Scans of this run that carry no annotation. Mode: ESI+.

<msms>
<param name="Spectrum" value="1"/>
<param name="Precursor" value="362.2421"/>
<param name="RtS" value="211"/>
<mass>344.228 362.242</mass>
<ab>3 100</ab>
</msms>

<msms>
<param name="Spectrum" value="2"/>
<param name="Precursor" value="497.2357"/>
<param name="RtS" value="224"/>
<mass>437.235 438.244 495.242 497.239</mass>
<ab>18 9 100 19</ab>
</msms>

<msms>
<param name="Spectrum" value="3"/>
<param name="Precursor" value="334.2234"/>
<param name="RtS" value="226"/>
<mass>97.099 107.084 109.102 125.094 135.080 155.109 197.116 199.133 200.137 215.128 216.133 217.142 334.221</mass>
<ab>6 3 3 9 4 3 3 12 3 100 15 6 9</ab>
</msms>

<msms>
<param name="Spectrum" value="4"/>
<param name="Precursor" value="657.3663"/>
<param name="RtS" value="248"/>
<mass>656.341 657.366</mass>
<ab>3 100</ab>
</msms>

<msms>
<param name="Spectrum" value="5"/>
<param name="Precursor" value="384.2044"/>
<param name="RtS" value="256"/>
<mass>360.175 384.205</mass>
<ab>13 100</ab>
</msms>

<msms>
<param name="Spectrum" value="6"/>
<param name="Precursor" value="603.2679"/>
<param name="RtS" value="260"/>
<mass>209.046 227.060 228.061 245.070 246.073 263.081 264.083 397.152 415.165 416.164 417.169 419.159 433.173</mass>
<ab>5 42 8 51 7 37 6 3 100 21 7 3 4</ab>
</msms>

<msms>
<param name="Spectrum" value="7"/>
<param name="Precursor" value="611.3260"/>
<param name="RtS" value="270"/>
<mass>553.320 608.319 608.814 609.323 611.327</mass>
<ab>6 9 8 8 100</ab>
</msms>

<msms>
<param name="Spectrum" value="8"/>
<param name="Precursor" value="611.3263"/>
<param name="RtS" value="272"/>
<mass>553.320 608.308 609.307 611.328</mass>
<ab>5 6 5 100</ab>
</msms>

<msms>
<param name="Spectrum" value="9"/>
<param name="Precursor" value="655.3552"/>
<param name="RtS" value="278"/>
<mass>481.257 655.353</mass>
<ab>5 100</ab>
</msms>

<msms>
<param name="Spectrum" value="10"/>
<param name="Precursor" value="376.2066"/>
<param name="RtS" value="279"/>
<mass>145.017 233.065 234.071 259.087 261.130 305.159 349.184 351.693 373.704 374.203 376.207</mass>
<ab>9 7 6 5 8 11 11 9 15 13 100</ab>
</msms>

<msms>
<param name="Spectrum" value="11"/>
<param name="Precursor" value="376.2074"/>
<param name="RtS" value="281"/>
<mass>277.096 305.154 349.182 359.199 373.693 376.208</mass>
<ab>8 9 7 10 19 100</ab>
</msms>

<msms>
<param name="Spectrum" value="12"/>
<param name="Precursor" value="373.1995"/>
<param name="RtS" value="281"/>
<mass>145.019 161.067 183.078 188.085 189.044 207.053 232.113 233.069 251.083 277.096 305.125 305.159 321.123 331.144 349.154 349.184 351.187 373.198</mass>
<ab>21 17 12 27 26 11 18 35 19 18 12 17 13 13 14 17 19 100</ab>
</msms>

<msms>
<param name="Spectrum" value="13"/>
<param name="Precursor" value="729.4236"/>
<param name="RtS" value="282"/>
<mass>728.393 729.239 729.423</mass>
<ab>1 1 100</ab>
</msms>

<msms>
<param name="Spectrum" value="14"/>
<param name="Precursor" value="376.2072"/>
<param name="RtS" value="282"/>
<mass>233.069 251.074 321.121 349.185 373.698 374.200 376.206</mass>
<ab>22 12 17 15 15 16 100</ab>
</msms>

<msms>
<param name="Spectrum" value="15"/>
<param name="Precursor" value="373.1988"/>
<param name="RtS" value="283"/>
<mass>145.018 197.093 204.077 207.054 233.067 241.123 251.080 254.125 255.163 261.133 277.096 285.141 305.126 305.162 321.121 329.191 349.180 373.199</mass>
<ab>14 16 13 12 31 11 18 14 19 10 25 16 12 10 13 10 14 100</ab>
</msms>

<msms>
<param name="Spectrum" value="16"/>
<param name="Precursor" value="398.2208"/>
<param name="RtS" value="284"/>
<mass>145.016 177.107 199.094 233.075 305.155 306.166 349.186 351.182 365.155 373.704 393.207 394.208 395.204 395.707 396.215 398.221</mass>
<ab>4 5 5 3 4 3 6 4 3 4 5 4 5 8 7 100</ab>
</msms>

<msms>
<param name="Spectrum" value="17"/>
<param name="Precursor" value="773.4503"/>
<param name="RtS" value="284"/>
<mass>753.460 771.313 773.449</mass>
<ab>2 1 100</ab>
</msms>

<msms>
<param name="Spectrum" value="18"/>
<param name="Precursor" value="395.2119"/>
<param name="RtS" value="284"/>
<mass>133.085 182.069 183.076 188.085 189.045 205.090 217.105 233.070 251.084 261.132 277.097 305.155 315.175 321.120 349.182 373.200 393.210 395.212</mass>
<ab>18 11 9 12 13 9 11 28 9 11 16 10 14 15 33 21 43 100</ab>
</msms>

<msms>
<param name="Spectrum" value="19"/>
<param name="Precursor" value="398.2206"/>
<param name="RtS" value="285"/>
<mass>133.086 217.096 233.069 261.125 305.157 349.188 350.185 374.227 393.207 395.709 396.209 398.220</mass>
<ab>3 5 4 6 6 5 5 4 11 11 4 100</ab>
</msms>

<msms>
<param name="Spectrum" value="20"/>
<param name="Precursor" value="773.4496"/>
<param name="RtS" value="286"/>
<mass>772.420 773.450</mass>
<ab>2 100</ab>
</msms>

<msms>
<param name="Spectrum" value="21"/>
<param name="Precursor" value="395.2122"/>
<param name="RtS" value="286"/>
<mass>133.086 145.019 189.042 207.053 233.070 251.082 261.127 285.140 305.153 306.154 307.165 349.184 351.185 359.207 367.042 373.198 393.206 395.212</mass>
<ab>14 14 16 15 34 10 13 10 18 10 13 26 11 11 9 28 25 100</ab>
</msms>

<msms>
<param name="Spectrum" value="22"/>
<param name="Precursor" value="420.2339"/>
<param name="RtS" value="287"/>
<mass>133.087 182.068 189.043 193.045 199.090 233.070 261.129 277.100 305.156 306.154 349.183 393.211 394.212 404.228 417.223 417.723 418.230 420.233</mass>
<ab>1 1 1 2 1 2 2 1 2 1 4 2 2 1 2 5 2 100</ab>
</msms>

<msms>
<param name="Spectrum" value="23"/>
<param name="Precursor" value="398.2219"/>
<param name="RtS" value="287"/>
<mass>133.085 207.048 233.069 263.132 277.097 350.187 393.211 395.216 395.714 396.212 398.219</mass>
<ab>24 8 8 9 7 8 12 9 15 8 100</ab>
</msms>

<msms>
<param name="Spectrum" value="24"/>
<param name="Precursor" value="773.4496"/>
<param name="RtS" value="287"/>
<mass>772.419 773.450</mass>
<ab>2 100</ab>
</msms>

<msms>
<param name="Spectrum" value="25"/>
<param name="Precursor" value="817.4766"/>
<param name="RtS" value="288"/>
<mass>817.476</mass>
<ab>100</ab>
</msms>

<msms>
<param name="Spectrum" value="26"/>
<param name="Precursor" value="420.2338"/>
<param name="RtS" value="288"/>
<mass>155.064 163.025 175.057 177.115 261.131 305.157 321.128 349.178 359.205 360.201 391.196 393.213 394.210 403.227 404.224 417.228 417.724 420.234</mass>
<ab>2 2 3 2 2 5 2 7 2 2 2 5 2 4 2 4 6 100</ab>
</msms>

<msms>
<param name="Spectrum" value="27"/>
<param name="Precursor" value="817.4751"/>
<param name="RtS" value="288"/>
<mass>816.448 817.476</mass>
<ab>1 100</ab>
</msms>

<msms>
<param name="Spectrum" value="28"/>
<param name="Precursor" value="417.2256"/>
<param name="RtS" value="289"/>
<mass>133.085 145.017 163.028 189.041 207.058 233.070 251.080 261.129 277.097 305.154 329.193 349.183 373.216 393.207 394.208 395.212 403.228 417.225</mass>
<ab>21 13 14 15 11 16 16 14 17 25 12 24 12 48 16 13 13 100</ab>
</msms>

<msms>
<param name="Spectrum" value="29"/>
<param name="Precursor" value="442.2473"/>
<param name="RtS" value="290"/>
<mass>133.086 144.076 160.059 189.044 233.072 241.071 305.161 349.181 350.187 359.204 393.210 394.217 403.231 417.251 437.238 439.736 440.242 442.247</mass>
<ab>2 2 2 2 2 1 2 4 2 2 3 2 3 3 5 5 4 100</ab>
</msms>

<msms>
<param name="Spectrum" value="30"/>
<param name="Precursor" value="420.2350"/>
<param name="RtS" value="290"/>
<mass>133.085 145.018 233.070 305.159 306.160 329.196 349.185 359.196 393.210 403.230 417.227 417.724 418.225 418.730 420.232</mass>
<ab>9 3 4 5 2 3 6 4 7 5 5 6 3 3 100</ab>
</msms>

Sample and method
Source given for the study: Homo sapiens
Mass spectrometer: maXis
Material: child mattress dust
Health: no asthma
Data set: Mattress Dust
